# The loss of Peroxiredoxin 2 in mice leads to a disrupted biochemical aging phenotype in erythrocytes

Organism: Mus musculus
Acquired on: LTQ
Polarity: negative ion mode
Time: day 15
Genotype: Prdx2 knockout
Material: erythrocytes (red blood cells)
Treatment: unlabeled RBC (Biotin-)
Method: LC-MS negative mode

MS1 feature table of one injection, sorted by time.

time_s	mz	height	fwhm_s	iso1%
254	372.3	1.4e3	5	-
254	444.8	1.2e3	3	-
255	502.2	3.4e3	6	49
255	524.6	1.7e3	4	-
255	441.5	1.6e3	3	-
255	329.6	1.4e3	8	-
255	655.1	1.3e3	4	-
255	315.1	1.2e3	11	-
255	423.4	1.1e3	4	-
255	432.4	1.6e3	4	-
255	564.5	1.5e3	5	-
255	501.0	1.4e3	2	-
255	459.0	1.1e3	4	-
256	272.9	1.6e3	7	-
256	605.3	1.6e3	2	-
256	426.9	1.5e3	4	-
256	476.3	1.4e3	2	-
256	348.6	1.2e3	8	-
256	440.0	1.8e3	8	-
256	350.4	1.6e3	9	-
256	546.5	1.5e3	3	-
256	414.6	1.4e3	10	-
256	308.9	1.3e3	3	-
256	447.5	1.3e3	7	-
256	477.7	1.2e3	5	-
256	467.9	1.1e3	2	-
256	449.7	1.1e3	10	-
257	253.2	1.1e4	2	-
257	456.5	1.8e3	9	-
257	274.1	1.5e3	9	-
257	341.4	1.2e3	8	-
257	555.9	1.1e3	3	-
257	448.9	1.1e3	4	-
257	656.2	1.1e3	3	57
257	523.4	1.1e3	2	-
257	415.4	1.1e3	5	-
257	197.1	5.3e3	2	-
257	356.6	3.7e3	15	-
257	267.0	3.0e3	2	-
257	265.0	1.9e3	5	-
257	462.6	1.8e3	3	-
257	403.1	1.3e3	3	-
257	363.4	1.3e3	7	-
257	584.1	1.1e3	5	-
257	432.7	1.1e3	6	-
257	322.9	1.0e3	3	-
258	327.6	1.8e3	1	-
258	395.7	1.6e3	3	-
258	455.8	1.2e3	11	-
258	371.1	1.1e3	5	-
258	492.4	1.1e3	5	-
258	372.9	2.0e3	4	-
258	356.1	1.4e3	5	-
258	484.6	1.4e3	5	-
258	670.1	1.2e3	8	50
258	573.5	1.1e3	2	-
259	416.9	1.9e3	10	-
259	478.8	1.1e3	6	-
259	681.0	1.0e3	2	-
259	127.1	4.2e3	5	-
259	394.3	2.5e3	3	-
259	303.2	1.2e3	5	-
259	458.7	1.2e3	5	-
259	362.4	1.2e3	6	-
259	568.4	1.1e3	5	-
259	258.4	1.0e3	4	-
259	636.0	8.4e3	2	23
259	237.1	2.1e3	3	-
259	386.7	1.3e3	7	-
259	658.3	1.2e3	4	-
259	387.6	1.1e3	6	-
260	194.2	2.5e3	5	-
260	524.3	2.1e3	5	-
260	484.3	1.4e3	3	-
260	602.6	1.1e3	2	-
260	424.7	1.0e3	11	-
260	242.7	4.8e3	4	-
260	437.6	1.4e3	3	-
260	426.4	1.4e3	7	-
260	402.2	1.3e3	6	-
260	586.3	1.2e3	5	-
260	478.1	1.2e3	6	-
260	336.9	1.0e3	4	-
261	416.1	3.1e3	2	-
261	156.3	1.9e3	8	-
261	498.6	1.3e3	3	-
261	471.3	1.3e3	3	-
261	448.7	1.2e3	4	-
261	274.3	1.1e3	8	-
261	545.9	1.0e3	4	-
261	418.3	4.1e3	14	-
261	261.2	3.6e3	7	-
261	468.7	1.6e3	4	-
261	461.0	1.5e3	3	-
261	480.9	1.2e3	10	-
261	510.5	1.1e3	6	-
261	365.4	1.1e3	10	-
261	349.0	1.0e3	3	-
262	308.6	2.3e3	4	-
262	338.5	1.5e3	5	-
262	345.5	1.3e3	5	-
262	436.8	1.3e3	3	-
262	517.8	1.3e3	9	-
262	540.4	1.1e3	4	-
262	390.8	1.0e3	5	-
262	944.2	6.7e3	2	32
262	370.6	1.8e3	10	-
262	309.3	1.4e3	5	-
262	324.9	1.3e3	5	-
262	524.7	1.1e3	4	-
262	688.1	1.1e3	6	-
263	271.2	3.5e3	4	-
263	248.1	2.5e3	3	-
263	548.2	1.7e3	3	54
263	427.2	1.5e3	1	-
263	534.3	7.0e3	2	40
263	723.1	2.4e3	3	-
263	246.2	2.0e3	4	-
263	348.4	1.6e3	2	-
263	475.4	1.2e3	5	-
263	555.9	1.2e3	4	-
263	615.9	1.1e3	4	-
263	601.4	1.1e3	2	-
264	228.4	6.1e3	5	-
264	618.1	4.9e3	4	44
264	617.3	2.8e3	2	-
264	639.1	2.0e3	5	-
264	343.2	1.5e3	9	-
264	310.6	1.5e3	5	-
264	307.3	1.4e3	3	-
264	640.3	1.4e3	4	56
264	547.4	1.1e3	7	-
264	320.6	5.1e3	2	-
264	399.4	1.5e3	4	-
264	224.3	1.1e3	4	-
264	327.6	1.7e3	5	-
264	296.3	1.6e3	6	-
264	344.2	1.5e3	3	-
264	450.3	1.1e3	7	-
265	223.1	2.0e3	13	-
265	376.4	1.8e3	2	-
265	416.6	1.6e3	1	-
265	252.0	1.4e3	10	-
265	650.9	1.2e3	3	-
265	560.8	1.2e3	1	-
265	611.5	1.2e3	5	-
265	339.2	1.0e3	9	-
265	374.7	3.8e3	2	-
265	272.6	1.9e3	4	-
265	623.5	1.5e3	4	-
265	491.9	1.4e3	4	-
265	454.2	1.4e3	3	-
265	489.2	1.2e3	4	-
265	605.2	1.2e3	3	-
265	407.4	1.1e3	5	-
265	624.2	1.1e3	3	-
265	508.7	1.1e3	14	-
266	206.2	6.1e3	2	-
266	264.5	2.5e3	3	-
266	325.2	1.6e3	2	-
266	387.9	1.6e3	3	-
266	434.1	1.5e3	6	-
266	516.4	1.4e3	6	-
266	425.8	1.3e3	5	-
266	614.7	1.2e3	2	-
266	540.0	1.1e3	2	-
266	520.9	1.0e3	2	-
266	372.8	2.0e3	5	-
266	615.4	1.5e3	4	-
266	398.7	1.2e3	12	-
266	287.3	1.1e3	5	-
266	500.4	1.1e3	5	-
267	250.2	1.9e3	5	-
267	462.8	1.6e3	5	-
267	408.3	1.3e3	2	-
267	428.2	1.1e3	3	-
267	289.0	1.1e3	5	-
267	361.9	5.8e3	2	27
267	286.1	1.5e3	2	-
267	537.7	1.4e3	3	56
267	621.5	1.4e3	3	-
267	308.6	1.3e3	5	-
267	110.2	1.2e3	12	-
267	353.1	1.1e3	4	-
268	347.2	4.5e3	3	-
268	431.8	2.9e3	3	34
268	314.5	2.6e3	2	-
268	285.3	2.0e3	2	-
268	264.2	1.3e3	3	-
268	262.3	2.6e3	2	-
268	373.3	2.1e3	14	-
268	515.5	1.8e3	3	-
268	643.2	1.2e3	4	-
268	357.7	1.2e3	15	-
269	239.0	5.2e3	2	26
269	489.8	1.4e3	3	-
269	370.5	1.3e3	3	-
269	564.1	1.3e3	5	-
269	258.1	1.0e3	3	-
269	429.6	1.8e3	3	-
269	266.4	1.6e3	5	-
269	384.7	1.5e3	2	-
269	552.7	1.3e3	3	-
269	575.3	1.1e3	7	-
269	328.9	2.3e3	8	-
269	392.6	2.0e3	10	-
269	396.6	1.9e3	13	-
269	252.6	1.7e3	5	-
269	265.0	1.6e3	5	-
269	506.7	1.6e3	3	-
269	546.5	1.6e3	5	-
269	466.4	1.6e3	3	-
269	378.7	1.5e3	4	-
269	420.2	1.4e3	3	-
269	529.2	1.3e3	2	-
269	461.8	1.3e3	4	-
269	406.2	1.2e3	4	-
270	668.0	1.6e3	3	-
270	370.9	1.5e3	3	-
270	300.4	1.2e3	8	-
270	386.1	1.2e3	3	-
270	425.4	1.1e3	5	-
270	572.9	1.1e3	3	-
270	417.7	1.8e3	7	-
270	390.6	1.4e3	4	-
270	303.3	1.4e3	2	-
270	263.1	1.4e3	4	-
270	380.9	1.3e3	2	-
270	432.1	1.3e3	1	-
270	438.9	1.2e3	2	-
270	411.7	1.2e3	3	-
271	418.4	4.8e3	10	-
271	327.2	1.5e3	12	-
271	446.5	1.4e3	4	-
271	521.9	1.4e3	5	-
271	315.0	1.3e3	4	-
271	639.3	1.3e3	3	37
271	387.5	1.3e3	3	-
271	504.3	1.3e3	3	-
271	395.2	1.2e3	5	-
271	612.6	1.2e3	6	-
271	542.3	1.1e3	3	-
271	313.2	3.7e3	3	-
271	321.6	1.5e3	5	-
271	238.2	1.3e3	5	-
271	479.3	1.1e3	5	-
271	564.7	1.0e3	6	-
272	480.3	1.8e3	7	-
272	414.3	1.7e3	6	-
272	350.7	1.6e3	6	-
272	662.0	1.4e3	2	-
272	478.4	1.3e3	4	-
272	338.5	1.2e3	10	-
272	525.2	1.1e3	4	-
272	365.8	1.1e3	5	-
272	333.6	3.9e3	7	-
272	578.0	3.0e3	6	-
272	417.0	2.1e3	9	-
272	407.8	1.9e3	10	-
272	468.6	1.4e3	6	-
272	303.5	1.3e3	3	-
272	437.7	1.3e3	8	-
272	373.6	1.2e3	4	-
272	443.4	1.1e3	10	-
272	608.7	1.1e3	2	-
272	540.2	1.1e3	3	-
272	719.9	1.1e3	2	-
273	457.2	6.3e3	3	30
273	272.4	2.5e3	3	-
273	460.6	1.8e3	5	-
273	399.5	1.4e3	4	-
273	466.9	1.2e3	1	-
273	586.4	1.2e3	13	-
273	329.4	2.9e3	5	-
273	502.5	2.5e3	11	-
273	242.3	2.3e3	9	-
273	370.5	1.9e3	5	-
273	156.2	1.8e3	7	-
273	268.2	1.8e3	4	-
273	471.8	1.5e3	4	-
273	500.6	1.3e3	7	-
273	248.2	1.3e3	5	-
273	677.4	1.2e3	5	-
274	424.6	2.1e3	6	-
274	332.8	1.8e3	3	-
274	341.1	1.3e3	2	-
274	464.8	1.2e3	4	-
274	353.4	1.2e3	5	-
274	470.8	1.1e3	4	-
274	298.3	1.5e3	5	-
274	409.7	1.5e3	9	-
274	546.7	1.4e3	4	-
274	302.4	1.3e3	9	-
274	252.5	1.3e3	6	-
274	415.9	1.2e3	3	-
274	451.5	1.1e3	2	-
274	389.9	1.1e3	4	-
274	410.7	1.1e3	5	-
274	475.7	1.1e3	5	-
274	301.2	1.8e3	5	-
274	202.3	1.7e3	5	-
274	419.4	1.5e3	4	-
274	504.7	1.4e3	7	-
274	503.7	1.3e3	5	-
274	650.1	1.2e3	6	-
274	688.3	1.1e3	5	-
275	174.3	8.6e3	2	-
275	250.2	2.5e3	2	-
275	528.1	1.8e3	8	-
275	545.7	1.6e3	3	-
275	520.5	1.5e3	7	-
275	406.6	1.4e3	6	-
275	388.8	1.2e3	7	-
275	337.1	1.1e3	8	-
275	272.9	2.0e3	12	-
275	476.6	1.5e3	4	-
275	308.5	1.4e3	3	-
275	441.6	1.1e3	10	-
275	599.6	1.1e3	3	-
276	194.3	1.5e3	4	-
276	559.9	1.5e3	3	-
276	445.4	1.4e3	3	-
276	433.3	1.3e3	2	-
276	500.4	1.1e3	6	-
276	655.2	1.0e3	7	-
276	316.8	5.8e3	4	-
276	311.3	4.9e3	4	-
276	239.1	4.6e3	3	-
276	264.5	2.9e3	14	-
276	286.8	2.7e3	12	-
276	291.2	1.3e3	4	-
276	332.3	1.2e3	7	-
276	517.7	1.1e3	9	-
276	466.8	1.1e3	3	-
276	583.5	1.1e3	6	-
276	368.0	1.0e3	4	-
277	633.2	2.3e3	3	-
277	456.7	1.7e3	3	-
277	608.3	1.5e3	4	-
277	673.2	1.4e3	5	-
277	408.6	1.2e3	5	-
277	676.3	1.2e3	6	-
277	308.8	1.2e3	5	-
277	343.1	2.6e3	3	-
277	454.8	1.5e3	5	-
277	403.3	1.4e3	3	-
277	654.3	1.4e3	4	-
277	423.7	1.2e3	2	-
277	674.2	1.2e3	3	-
277	371.0	1.2e3	7	-
277	425.4	1.2e3	2	-
278	262.1	2.4e3	3	-
278	501.7	2.2e3	2	-
278	372.7	2.0e3	3	-
278	257.2	1.6e3	4	-
278	670.4	1.3e3	2	-
278	393.4	1.1e3	2	-
278	629.4	1.1e3	3	-
278	467.8	1.1e3	5	-
278	632.1	6.1e3	4	-
278	315.7	2.3e3	5	-
278	479.4	1.7e3	16	-
278	350.8	1.7e3	4	-
278	417.2	1.7e3	4	-
278	634.2	1.3e3	2	-
278	251.8	1.2e3	6	-
278	248.1	1.2e3	3	-
278	594.3	1.1e3	2	-
279	478.2	2.5e3	3	-
279	858.9	2.0e3	3	-
279	247.0	1.8e3	7	-
279	331.4	1.8e3	11	-
279	350.4	1.7e3	4	-
279	456.4	1.6e3	6	-
279	323.2	1.4e3	7	-
279	405.5	1.4e3	2	-
279	437.0	1.2e3	4	-
279	246.1	2.3e3	2	-
279	472.6	1.7e3	4	-
279	367.8	1.2e3	2	-
279	385.5	1.1e3	3	-
279	329.0	5.8e3	4	-
279	588.4	3.3e3	3	-
279	398.6	2.5e3	2	-
279	315.1	2.4e3	2	-
279	461.7	2.1e3	4	-
279	338.7	2.0e3	3	-
279	565.9	1.9e3	3	-
279	582.1	1.6e3	7	-
279	628.9	1.4e3	4	-
279	577.5	1.2e3	4	-
279	542.6	1.1e3	7	-
279	498.6	1.1e3	6	-
280	376.9	6.8e3	3	26
280	330.6	3.7e3	10	-
280	265.4	3.1e3	4	-
280	287.0	2.3e3	4	-
280	354.2	1.7e3	6	-
280	421.1	1.3e3	3	-
280	480.1	1.3e3	3	-
